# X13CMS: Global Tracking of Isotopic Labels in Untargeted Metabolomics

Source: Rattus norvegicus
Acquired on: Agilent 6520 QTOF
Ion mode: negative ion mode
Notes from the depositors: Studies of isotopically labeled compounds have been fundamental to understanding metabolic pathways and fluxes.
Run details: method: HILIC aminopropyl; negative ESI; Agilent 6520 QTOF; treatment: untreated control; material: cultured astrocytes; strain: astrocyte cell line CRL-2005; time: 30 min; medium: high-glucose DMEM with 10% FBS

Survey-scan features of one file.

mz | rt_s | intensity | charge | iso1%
418.109 | 837 | 1.3e4 | - | -
96.970 | 840 | 1.9e4 | - | -
176.041 | 840 | 1.6e4 | - | -
174.045 | 841 | 2.1e4 | - | -
249.037 | 841 | 2.0e4 | - | -
34.970 | 842 | 6.2e4 | - | -
389.123 | 842 | 1.7e4 | - | -
343.087 | 843 | 3.1e4 | 1 | 19
247.040 | 845 | 5.3e4 | 1 | 14
36.967 | 845 | 2.8e4 | - | -
448.303 | 845 | 1.5e4 | 1 | 28
221.052 | 846 | 2.1e5 | - | -
178.050 | 846 | 5.6e4 | - | -
261.055 | 846 | 2.0e4 | 1 | 15
223.049 | 847 | 6.8e4 | - | -
384.716 | 858 | 2.3e4 | - | -
500.632 | 860 | 3.3e4 | - | -
442.674 | 861 | 3.2e4 | - | -
328.755 | 861 | 2.9e4 | - | -
386.713 | 861 | 2.2e4 | - | -
618.546 | 861 | 2.0e4 | - | -
210.841 | 862 | 4.4e4 | - | -
444.671 | 862 | 3.7e4 | - | -
560.588 | 862 | 3.7e4 | 1 | 23
504.627 | 862 | 3.2e4 | 1 | 6
564.582 | 862 | 1.7e4 | - | -
440.677 | 862 | 1.3e4 | - | -
92.928 | 863 | 6.0e5 | - | -
94.925 | 863 | 3.8e5 | - | -
268.800 | 863 | 1.2e5 | - | -
152.883 | 863 | 6.3e4 | - | -
150.886 | 863 | 6.3e4 | - | -
96.922 | 863 | 5.8e4 | - | -
502.629 | 863 | 4.4e4 | - | -
208.844 | 863 | 3.4e4 | - | -
132.012 | 863 | 3.0e4 | 1 | 7
272.794 | 863 | 2.5e4 | - | -
558.591 | 863 | 2.3e4 | 1 | 26
154.880 | 863 | 2.1e4 | - | -
212.838 | 863 | 2.1e4 | - | -
330.752 | 863 | 1.2e4 | - | -
388.710 | 863 | 1.2e4 | - | -
270.797 | 864 | 7.8e4 | - | -
266.802 | 864 | 7.3e4 | - | -
326.758 | 864 | 3.5e4 | - | -
446.668 | 864 | 2.3e4 | - | -
324.761 | 864 | 1.9e4 | - | -
678.501 | 864 | 1.6e4 | 1 | 52
590.565 | 864 | 1.3e4 | - | -
648.524 | 864 | 1.3e4 | - | -
589.567 | 864 | 1.2e4 | - | -
619.544 | 864 | 1.2e4 | - | -
794.419 | 865 | 2.9e4 | - | -
796.415 | 865 | 2.4e4 | 1 | 18
620.543 | 865 | 2.0e4 | 1 | 42
792.423 | 865 | 2.0e4 | - | -
676.505 | 865 | 1.4e4 | 1 | 69
649.523 | 865 | 1.3e4 | - | -
89.025 | 866 | 9.0e4 | - | -
273.125 | 866 | 1.3e4 | 2 | 30
292.844 | 868 | 2.9e4 | - | -
290.847 | 868 | 2.2e4 | - | -
146.982 | 868 | 2.1e4 | - | -
102.957 | 868 | 2.1e4 | - | -
232.889 | 868 | 1.6e4 | - | -
234.885 | 868 | 1.5e4 | - | -
374.846 | 868 | 1.5e4 | - | -
294.841 | 868 | 1.4e4 | - | -
316.888 | 869 | 3.0e4 | - | -
314.891 | 870 | 3.3e4 | - | -
239.076 | 870 | 2.9e4 | 1 | 9
179.055 | 870 | 2.3e4 | - | -
185.075 | 870 | 2.2e4 | - | -
396.893 | 870 | 2.1e4 | 1 | 10
171.026 | 871 | 4.1e4 | - | -
256.933 | 871 | 3.2e4 | - | -
258.930 | 871 | 2.1e4 | - | -
478.896 | 871 | 1.6e4 | - | -
538.851 | 871 | 1.3e4 | - | -
678.812 | 871 | 1.2e4 | - | -
480.894 | 872 | 1.5e4 | - | -
127.001 | 873 | 3.9e4 | - | -
562.896 | 873 | 1.7e4 | - | -
560.898 | 873 | 1.7e4 | - | -
644.898 | 873 | 1.4e4 | 1 | 19
702.857 | 873 | 1.2e4 | 1 | 23
338.935 | 874 | 5.2e4 | 1 | 8
116.972 | 875 | 3.9e5 | 1 | 2
420.938 | 875 | 4.3e4 | 1 | 10
502.940 | 875 | 3.4e4 | 1 | 12
291.005 | 875 | 1.6e4 | - | -
642.901 | 875 | 1.5e4 | - | -
724.904 | 875 | 1.3e4 | 1 | 40
198.974 | 876 | 4.5e4 | 1 | 5
584.942 | 876 | 3.4e4 | 1 | 16
666.944 | 876 | 2.8e4 | 1 | 21
362.980 | 877 | 1.3e5 | - | -
280.977 | 877 | 1.1e5 | 1 | 7
748.947 | 878 | 2.1e4 | - | -
444.982 | 879 | 1.1e5 | 1 | 12
526.984 | 879 | 9.1e4 | - | -
528.982 | 879 | 3.0e4 | 1 | 15
610.985 | 879 | 2.7e4 | - | -
373.008 | 881 | 1.9e4 | - | -
455.010 | 881 | 1.7e4 | - | -
619.015 | 881 | 1.4e4 | 1 | 20
537.013 | 882 | 1.7e4 | 1 | 17
608.987 | 884 | 7.4e4 | - | -
774.989 | 885 | 1.4e4 | - | -
690.989 | 886 | 6.6e4 | 1 | 20
59.015 | 889 | 4.0e5 | - | -
854.992 | 896 | 3.3e4 | - | -
772.990 | 897 | 3.8e4 | 1 | 32
936.994 | 900 | 2.6e4 | - | -
867.011 | 903 | 1.3e4 | - | -
949.013 | 905 | 1.3e4 | - | -
224.022 | 906 | 2.1e4 | - | -
1019.995 | 906 | 1.2e4 | - | -
1018.995 | 909 | 2.1e4 | - | -
937.993 | 909 | 1.3e4 | - | -
1100.996 | 910 | 1.5e4 | - | -
855.992 | 910 | 1.5e4 | - | -
716.036 | 911 | 5.5e4 | - | -
553.033 | 912 | 2.0e4 | - | -
908.018 | 912 | 1.4e4 | - | -
469.027 | 914 | 5.0e5 | - | -
305.022 | 915 | 5.3e5 | - | -
551.029 | 915 | 4.8e5 | - | -
634.034 | 915 | 6.2e4 | - | -
961.037 | 915 | 3.7e4 | - | -
990.017 | 915 | 1.3e4 | 1 | 56
798.037 | 916 | 2.1e4 | - | -
141.017 | 917 | 1.7e6 | - | -
389.029 | 918 | 1.5e4 | - | -
633.032 | 919 | 3.5e5 | - | -
1125.034 | 919 | 1.2e4 | - | -
879.036 | 920 | 5.6e4 | - | -
552.032 | 922 | 7.2e4 | - | -
387.024 | 923 | 5.7e5 | - | -
306.025 | 923 | 4.7e4 | - | -
470.029 | 924 | 6.5e4 | - | -
797.035 | 925 | 8.9e4 | - | -
388.027 | 928 | 6.1e4 | - | -
471.031 | 928 | 1.7e4 | - | -
715.034 | 929 | 2.7e5 | - | -
920.029 | 929 | 1.2e4 | - | -
717.038 | 930 | 1.6e4 | - | -
880.037 | 930 | 1.5e4 | - | -
1043.036 | 931 | 2.2e4 | - | -
223.019 | 936 | 3.0e5 | - | -
635.036 | 945 | 1.7e4 | - | -
142.020 | 950 | 7.8e4 | - | -
143.021 | 959 | 1.8e4 | - | -
738.993 | 970 | 1.2e4 | - | -
88.041 | 990 | 2.4e4 | - | -
580.055 | 991 | 1.5e4 | - | -
744.051 | 991 | 1.4e4 | - | -
416.050 | 992 | 1.6e4 | - | -
334.048 | 992 | 1.3e4 | - | -
662.056 | 994 | 1.5e4 | - | -
498.052 | 994 | 1.5e4 | - | -
170.043 | 996 | 2.7e4 | - | -
694.055 | 1015 | 1.4e4 | - | -
262.068 | 1016 | 2.8e4 | - | -
612.054 | 1016 | 1.4e4 | - | -
530.053 | 1016 | 1.4e4 | - | -
448.053 | 1018 | 1.5e4 | - | -
180.066 | 1020 | 8.4e4 | 1 | 13
344.071 | 1020 | 1.2e4 | - | -
124.007 | 1041 | 5.3e4 | - | -
206.009 | 1042 | 2.2e4 | - | -
609.991 | 1055 | 1.3e4 | - | -
832.947 | 1059 | 1.2e4 | - | -
830.948 | 1062 | 1.6e4 | - | -
527.988 | 1066 | 1.4e4 | - | -
691.992 | 1067 | 1.2e4 | - | -
666.944 | 1072 | 2.7e4 | - | -
668.945 | 1073 | 1.9e4 | - | -
750.946 | 1073 | 1.5e4 | - | -
363.983 | 1075 | 1.3e4 | - | -
364.977 | 1076 | 4.4e4 | - | -
584.942 | 1077 | 2.9e4 | - | -
586.942 | 1078 | 2.0e4 | - | -
422.936 | 1080 | 2.3e4 | - | -
502.940 | 1080 | 2.8e4 | - | -
420.938 | 1083 | 3.3e4 | 1 | 12
726.902 | 1083 | 1.2e4 | - | -
338.935 | 1086 | 3.8e4 | - | -
504.940 | 1089 | 1.9e4 | - | -
340.933 | 1091 | 2.5e4 | - | -
256.933 | 1101 | 2.0e4 | - | -
258.930 | 1101 | 1.5e4 | - | -
446.059 | 1110 | 2.4e4 | - | -
364.057 | 1112 | 2.5e4 | - | -
402.034 | 1112 | 1.4e4 | - | -
320.032 | 1112 | 1.2e4 | - | -
528.058 | 1113 | 1.7e4 | - | -
156.027 | 1114 | 3.2e4 | - | -
282.055 | 1114 | 2.4e4 | - | -
171.027 | 1115 | 5.6e4 | - | -
200.053 | 1116 | 1.2e5 | - | -
316.888 | 1119 | 1.3e4 | - | -
201.050 | 1120 | 1.3e4 | 1 | 18
314.891 | 1120 | 1.3e4 | - | -
230.063 | 1122 | 3.3e4 | 1 | 11
146.982 | 1127 | 1.9e4 | - | -
257.073 | 1136 | 1.4e4 | - | -
227.064 | 1137 | 4.9e4 | 1 | 11
249.047 | 1138 | 1.4e4 | - | -
259.089 | 1139 | 4.6e4 | 1 | 13
286.100 | 1139 | 4.1e4 | 1 | 13
131.984 | 1141 | 2.0e4 | - | -
304.132 | 1141 | 1.5e4 | - | -
118.050 | 1141 | 2.5e5 | - | -
176.009 | 1141 | 7.5e4 | - | -
108.012 | 1141 | 1.7e4 | - | -
119.049 | 1141 | 1.6e4 | 1 | 13
330.121 | 1141 | 1.4e4 | - | -
178.006 | 1142 | 2.4e4 | - | -
221.051 | 1144 | 3.2e4 | - | -
74.025 | 1146 | 4.4e4 | - | -
215.032 | 1147 | 1.4e4 | - | -
309.066 | 1154 | 1.6e4 | - | -
285.022 | 1193 | 1.5e4 | - | -
429.027 | 1197 | 1.8e4 | - | -
203.019 | 1198 | 1.6e5 | 1 | 7
431.024 | 1198 | 1.2e4 | - | -
181.037 | 1199 | 9.3e4 | 1 | 7
146.064 | 1199 | 6.7e4 | 1 | 15
127.050 | 1199 | 2.5e4 | - | -
313.111 | 1199 | 2.3e4 | - | -
371.069 | 1199 | 1.8e4 | 1 | 14
662.857 | 1199 | 1.5e4 | 1 | 29
780.771 | 1199 | 1.2e4 | 1 | 36
322.930 | 1200 | 1.2e4 | - | -
604.899 | 1201 | 1.8e4 | 1 | 16
544.943 | 1201 | 1.6e4 | - | -
205.016 | 1202 | 5.0e4 | - | -
546.941 | 1202 | 2.0e4 | 1 | 16
145.061 | 1202 | 1.1e6 | - | -
183.035 | 1202 | 3.2e4 | - | -
486.985 | 1202 | 1.4e4 | - | -
488.982 | 1202 | 1.4e4 | - | -
378.891 | 1203 | 2.0e4 | - | -
376.894 | 1203 | 1.6e4 | - | -
722.812 | 1203 | 1.3e4 | - | -
260.978 | 1204 | 5.7e4 | - | -
262.975 | 1204 | 3.7e4 | - | -
318.936 | 1204 | 3.5e4 | - | -
320.933 | 1205 | 3.4e4 | - | -
436.849 | 1206 | 2.4e4 | 1 | 7
434.852 | 1210 | 1.5e4 | - | -
554.763 | 1211 | 1.7e4 | - | -
438.847 | 1211 | 1.5e4 | - | -
612.721 | 1213 | 1.4e4 | 1 | 12
670.679 | 1213 | 1.3e4 | - | -
494.807 | 1214 | 2.2e4 | 1 | 9
610.724 | 1214 | 1.2e4 | 1 | 13
552.766 | 1216 | 1.8e4 | 1 | 9
178.049 | 1216 | 1.5e4 | - | -
904.511 | 1216 | 1.5e4 | - | -
902.518 | 1217 | 1.2e4 | - | -
728.639 | 1220 | 1.3e4 | - | -
906.505 | 1220 | 1.2e4 | - | -
34.970 | 1242 | 2.3e4 | - | -
796.415 | 1246 | 1.8e4 | - | -
794.419 | 1249 | 2.0e4 | - | -
620.543 | 1250 | 1.3e4 | - | -
558.591 | 1251 | 1.9e4 | - | -
792.425 | 1251 | 1.5e4 | - | -
500.632 | 1254 | 2.5e4 | - | -
564.581 | 1256 | 1.3e4 | - | -
618.546 | 1259 | 1.3e4 | - | -
560.587 | 1260 | 2.8e4 | - | -
562.585 | 1260 | 2.4e4 | - | -
161.993 | 1264 | 2.4e4 | - | -
504.626 | 1264 | 2.3e4 | - | -
104.035 | 1271 | 2.0e5 | 1 | 6
140.011 | 1272 | 1.2e4 | - | -
210.841 | 1273 | 2.8e4 | - | -
266.802 | 1279 | 5.5e4 | - | -
502.629 | 1285 | 3.3e4 | - | -
268.799 | 1286 | 8.9e4 | - | -
326.757 | 1288 | 2.8e4 | - | -
386.713 | 1290 | 1.8e4 | - | -
152.883 | 1291 | 4.2e4 | - | -
444.671 | 1292 | 2.8e4 | - | -
154.880 | 1292 | 1.4e4 | - | -
446.668 | 1293 | 1.7e4 | - | -
270.796 | 1293 | 5.8e4 | - | -
328.754 | 1293 | 2.4e4 | - | -
384.716 | 1293 | 1.9e4 | - | -
272.793 | 1293 | 1.9e4 | - | -
442.674 | 1294 | 2.3e4 | - | -
208.844 | 1294 | 2.1e4 | - | -
324.761 | 1295 | 1.5e4 | - | -
212.838 | 1295 | 1.4e4 | - | -
150.886 | 1297 | 4.0e4 | - | -
94.925 | 1298 | 2.5e5 | - | -
96.922 | 1301 | 4.2e4 | - | -
92.928 | 1303 | 3.9e5 | - | -
282.776 | 1317 | 1.6e4 | - | -
284.773 | 1321 | 2.7e4 | - | -
286.770 | 1321 | 1.9e4 | - | -
300.747 | 1338 | 1.9e4 | - | -
302.744 | 1338 | 1.5e4 | - | -
154.061 | 1342 | 1.2e5 | - | -
132.012 | 1346 | 1.9e4 | - | -
168.856 | 1350 | 1.3e4 | - | -
166.859 | 1355 | 1.2e4 | - | -
298.158 | 1369 | 1.5e4 | - | -
316.720 | 1373 | 1.4e4 | - | -
110.898 | 1375 | 8.7e4 | - | -
108.901 | 1382 | 1.2e5 | - | -
112.896 | 1382 | 1.9e4 | - | -
245.056 | 1384 | 1.6e4 | - | -
208.933 | 1384 | 1.2e4 | - | -
247.045 | 1385 | 2.3e4 | - | -
173.103 | 1386 | 7.8e4 | 1 | 9
209.079 | 1387 | 1.2e5 | 1 | 9
293.031 | 1390 | 3.3e4 | - | -
125.000 | 1392 | 1.9e4 | - | -
89.025 | 1394 | 7.1e6 | 1 | 4
92.034 | 1394 | 2.3e5 | - | -
43.020 | 1394 | 9.9e4 | - | -
179.055 | 1394 | 2.7e4 | - | -
164.953 | 1394 | 2.1e4 | - | -
162.956 | 1395 | 5.2e4 | - | -
87.009 | 1395 | 1.3e4 | - | -
146.982 | 1396 | 1.1e5 | - | -
217.011 | 1396 | 7.2e4 | - | -
171.026 | 1396 | 5.6e4 | - | -
148.980 | 1396 | 3.8e4 | - | -
103.039 | 1396 | 1.5e4 | - | -
221.012 | 1397 | 7.7e4 | 1 | 12
187.001 | 1397 | 2.1e4 | - | -
201.037 | 1398 | 2.0e5 | 1 | 7
204.046 | 1398 | 1.2e4 | - | -
157.008 | 1398 | 7.0e4 | - | -
172.985 | 1399 | 2.2e4 | - | -
141.016 | 1401 | 7.3e4 | 1 | 6
301.093 | 1401 | 1.6e4 | - | -
59.015 | 1402 | 1.2e5 | - | -
127.000 | 1407 | 8.5e4 | - | -
104.953 | 1412 | 1.4e4 | - | -
142.974 | 1414 | 3.4e4 | - | -
241.090 | 1415 | 1.4e4 | 1 | 11
102.956 | 1417 | 3.9e4 | - | -
118.930 | 1418 | 1.5e4 | - | -
180.972 | 1446 | 1.2e4 | - | -
128.959 | 1449 | 8.2e4 | 1 | 3
286.089 | 1450 | 1.8e4 | 1 | 18
112.985 | 1452 | 1.9e5 | - | -
264.933 | 1452 | 1.5e4 | - | -
44.999 | 1453 | 1.7e5 | - | -
218.102 | 1453 | 1.1e5 | 1 | 12
196.021 | 1463 | 1.3e5 | 1 | 7
211.996 | 1463 | 6.0e4 | 1 | 8
185.993 | 1465 | 1.9e4 | - | -
127.000 | 1469 | 8.4e4 | - | -
142.975 | 1469 | 3.5e4 | - | -
257.074 | 1471 | 1.7e4 | - | -
128.035 | 1472 | 1.0e6 | 1 | 6
295.032 | 1472 | 7.0e4 | 1 | 13
279.058 | 1474 | 1.2e5 | 1 | 13
446.054 | 1474 | 1.6e4 | - | -
240.047 | 1474 | 1.4e4 | - | -
210.037 | 1480 | 9.5e4 | 1 | 9
226.011 | 1482 | 4.7e4 | - | -
156.990 | 1503 | 1.6e5 | - | -
158.988 | 1506 | 1.5e4 | - | -
238.992 | 1507 | 1.5e4 | 1 | 9
223.018 | 1508 | 2.5e4 | - | -
320.995 | 1508 | 1.4e4 | 1 | 11
142.019 | 1509 | 1.9e4 | - | -
141.016 | 1514 | 4.1e5 | - | -
213.084 | 1532 | 3.0e4 | 1 | 11
229.062 | 1533 | 1.2e4 | - | -
227.099 | 1534 | 8.5e4 | - | -
145.097 | 1535 | 3.0e5 | 1 | 7
243.073 | 1535 | 4.1e4 | 1 | 11
329.156 | 1536 | 1.6e4 | - | -
309.102 | 1536 | 1.4e4 | - | -
313.182 | 1539 | 3.6e4 | - | -
225.097 | 1545 | 1.4e4 | 1 | 16
357.167 | 1552 | 1.4e4 | - | -
131.081 | 1592 | 2.6e4 | - | -
151.025 | 1616 | 1.3e4 | - | -
135.029 | 1674 | 7.4e4 | - | -
99.006 | 1678 | 2.2e4 | - | -
217.002 | 1699 | 2.3e4 | - | -
176.982 | 1702 | 1.5e4 | - | -
201.024 | 1702 | 2.2e4 | - | -
313.133 | 1777 | 1.5e4 | - | -
195.049 | 1782 | 2.2e4 | - | -
299.003 | 1869 | 1.5e4 | - | -
217.001 | 1877 | 1.1e5 | - | -
174.991 | 1879 | 1.5e4 | - | -
236.990 | 1891 | 2.5e4 | - | -
201.024 | 1894 | 1.1e5 | - | -
